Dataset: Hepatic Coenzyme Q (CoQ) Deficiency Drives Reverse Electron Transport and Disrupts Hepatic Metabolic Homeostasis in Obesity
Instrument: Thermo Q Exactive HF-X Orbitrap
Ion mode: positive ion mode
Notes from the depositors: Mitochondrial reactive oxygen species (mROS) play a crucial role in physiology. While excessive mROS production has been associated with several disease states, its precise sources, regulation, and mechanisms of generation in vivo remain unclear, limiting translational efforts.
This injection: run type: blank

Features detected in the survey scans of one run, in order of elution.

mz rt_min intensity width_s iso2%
256.926 16.99 1.3e4 47 -
174.082 17.01 1.6e4 28 -
160.017 17.01 1.1e4 12 -
94.066 17.01 1.0e4 15 -
161.165 17.03 1.2e4 8 -
272.186 17.03 1.2e4 19 -
286.072 17.03 1.1e4 27 -
324.846 17.03 9.2e3 9 -
147.113 17.05 1.1e4 15 -
111.056 17.07 2.4e4 175 -
217.107 17.07 1.8e4 11 -
230.054 17.07 1.5e4 19 -
116.096 17.07 1.4e4 83 -
123.081 17.07 1.3e4 9 -
190.958 17.07 1.3e4 17 -
297.991 17.07 1.2e4 8 -
300.885 17.07 1.0e4 7 -
290.906 17.09 1.6e4 68 -
112.076 17.09 1.1e4 19 -
116.002 17.12 2.5e4 135 -
81.071 17.12 1.2e4 23 -
239.216 17.12 9.0e3 11 -
281.173 17.14 1.8e4 45 -
172.146 17.14 1.1e4 19 -
197.154 17.14 1.1e4 15 -
250.178 17.17 1.3e4 17 -
101.116 17.19 3.5e4 275 -
182.118 17.21 1.5e4 136 -
131.071 17.21 1.3e4 15 -
306.161 17.21 1.3e4 22 -
291.087 17.21 1.1e4 30 -
298.931 17.21 1.0e4 7 -
75.056 17.24 2.1e4 202 -
211.097 17.24 1.2e4 20 -
175.090 17.24 1.2e4 15 -
164.007 17.24 1.1e4 14 -
170.926 17.26 1.8e4 81 -
101.072 17.26 1.4e4 63 -
125.071 17.26 1.4e4 57 -
272.941 17.26 8.7e3 12 -
147.992 17.28 1.3e4 30 -
115.098 17.28 1.1e4 14 -
228.090 17.28 1.0e4 22 -
275.932 17.28 1.0e4 7 -
136.950 17.31 1.7e4 134 -
187.058 17.31 1.5e4 35 -
136.076 17.31 1.4e4 35 -
336.153 17.31 1.3e4 11 -
302.206 17.33 1.5e4 32 -
197.079 17.33 1.3e4 18 -
125.108 17.33 1.3e4 53 -
123.117 17.33 1.3e4 12 -
98.061 17.33 1.2e4 26 -
572.236 17.33 1.2e4 26 -
217.050 17.33 1.2e4 12 -
177.055 17.33 9.0e3 11 -
153.101 17.35 1.1e4 14 -
256.264 17.35 1.0e4 11 -
316.905 17.37 2.9e4 141 -
138.092 17.37 1.5e4 13 -
210.074 17.39 2.8e4 187 -
195.100 17.39 2.4e4 172 -
89.108 17.39 2.2e4 98 -
135.102 17.39 1.8e4 39 -
154.086 17.39 1.6e4 39 -
181.084 17.39 1.2e4 16 -
109.077 17.39 8.9e3 12 -
266.173 17.41 1.6e4 19 -
183.025 17.41 1.5e4 19 -
224.128 17.41 1.5e4 98 -
375.099 17.41 1.2e4 25 -
106.066 17.41 1.0e4 16 -
211.094 17.43 2.8e4 147 -
226.108 17.43 1.7e4 64 -
170.129 17.43 1.4e4 9 -
72.045 17.43 1.4e4 44 -
148.096 17.43 1.3e4 35 -
324.148 17.43 1.2e4 10 -
386.890 17.46 2.1e4 78 -
186.186 17.46 1.5e4 22 -
190.958 17.46 1.4e4 13 -
239.082 17.46 1.0e4 16 -
286.217 17.48 1.3e4 24 -
241.156 17.48 1.3e4 17 -
152.107 17.48 1.2e4 32 -
236.128 17.48 1.0e4 12 -
181.982 17.48 9.2e3 17 -
259.939 17.50 1.9e4 97 -
350.897 17.50 1.4e4 42 -
430.887 17.50 1.2e4 11 -
165.022 17.50 1.2e4 23 -
147.992 17.50 1.1e4 9 -
232.062 17.50 1.1e4 14 -
153.074 17.50 9.7e3 12 -
168.063 17.52 1.8e4 146 -
302.869 17.52 1.4e4 33 -
238.167 17.52 1.4e4 35 -
302.196 17.52 1.4e4 41 -
346.132 17.52 1.4e4 33 -
115.076 17.52 9.5e3 8 -
303.929 17.54 1.5e4 16 -
155.107 17.54 1.5e4 87 -
170.118 17.57 2.0e4 183 -
142.086 17.57 1.7e4 40 -
195.173 17.57 1.4e4 119 -
167.049 17.57 1.4e4 72 -
141.091 17.57 1.4e4 14 -
114.114 17.59 2.0e4 56 -
139.112 17.59 1.8e4 146 -
96.045 17.59 1.6e4 81 -
166.052 17.59 1.5e4 13 -
275.932 17.59 1.5e4 13 -
203.053 17.59 1.4e4 13 -
294.923 17.61 2.5e4 146 -
75.101 17.63 1.8e4 187 -
279.012 17.63 1.5e4 12 -
239.128 17.65 2.0e4 51 -
90.056 17.65 1.5e4 64 -
204.016 17.65 1.4e4 61 -
102.056 17.65 1.1e4 16 -
208.181 17.65 1.1e4 8 -
193.144 17.67 1.9e4 170 -
126.092 17.67 1.9e4 146 -
112.076 17.67 1.2e4 24 -
520.333 17.67 1.1e4 10 -
136.076 17.67 1.1e4 9 -
261.243 17.67 1.0e4 12 -
111.045 17.67 9.8e3 12 -
276.196 17.70 4.0e4 44 -
199.170 17.70 3.4e4 137 -
86.061 17.70 3.2e4 158 -
318.976 17.70 2.6e4 126 -
353.266 17.70 2.5e4 15 -
187.004 17.70 2.2e4 64 -
113.071 17.70 2.1e4 145 -
275.095 17.70 1.9e4 23 -
111.117 17.70 1.8e4 110 -
239.070 17.70 1.8e4 53 -
315.253 17.70 1.8e4 8 -
138.092 17.70 1.7e4 38 -
298.968 17.70 1.7e4 127 -
222.074 17.70 1.6e4 76 -
110.072 17.70 1.6e4 126 -
264.254 17.70 1.4e4 18 -
195.073 17.70 1.4e4 125 -
123.117 17.70 1.4e4 36 -
251.047 17.70 1.4e4 18 -
304.248 17.70 1.3e4 16 -
213.153 17.70 1.3e4 61 -
327.008 17.72 3.2e4 154 -
394.956 17.72 2.9e4 31 -
286.968 17.72 2.1e4 129 -
293.209 17.72 1.9e4 100 -
200.201 17.72 1.5e4 76 -
211.170 17.72 1.4e4 49 -
255.232 17.72 1.2e4 47 -
336.153 17.72 1.2e4 7 -
99.056 17.72 9.6e3 17 -
329.005 17.74 3.6e4 151 -
228.196 17.74 3.4e4 16 -
317.978 17.74 3.0e4 61 -
233.175 17.74 2.2e4 155 -
287.222 17.74 2.2e4 37 -
117.091 17.74 1.9e4 32 -
256.264 17.74 1.7e4 24 -
267.172 17.74 1.6e4 20 -
169.122 17.74 1.6e4 9 -
202.108 17.74 1.3e4 11 -
170.129 17.74 1.2e4 20 -
212.165 17.74 1.2e4 20 -
170.081 17.74 1.2e4 34 -
318.959 17.74 1.2e4 18 -
223.116 17.74 1.1e4 20 -
354.890 17.74 1.1e4 8 -
616.177 17.76 1.9e4 29 -
105.034 17.76 1.6e4 27 -
275.928 17.76 1.6e4 53 -
121.029 17.76 1.5e4 50 -
209.115 17.76 1.5e4 118 -
244.191 17.76 1.4e4 41 -
372.347 17.76 1.1e4 9 -
255.157 17.79 2.7e4 30 -
261.149 17.79 2.0e4 7 -
250.178 17.79 1.8e4 29 -
113.133 17.79 1.6e4 12 -
187.058 17.79 1.3e4 44 -
416.374 17.79 1.3e4 8 -
153.101 17.79 1.3e4 36 -
259.191 17.81 2.1e4 15 -
198.185 17.81 1.9e4 70 -
277.201 17.81 1.9e4 39 -
275.258 17.81 1.4e4 20 -
449.338 17.81 1.3e4 9 -
272.941 17.81 1.3e4 21 -
360.324 17.83 1.8e4 10 -
101.060 17.83 1.6e4 49 -
149.931 17.85 3.6e4 115 -
118.066 17.85 2.7e4 170 -
399.347 17.85 1.6e4 153 -
300.885 17.85 1.5e4 85 -
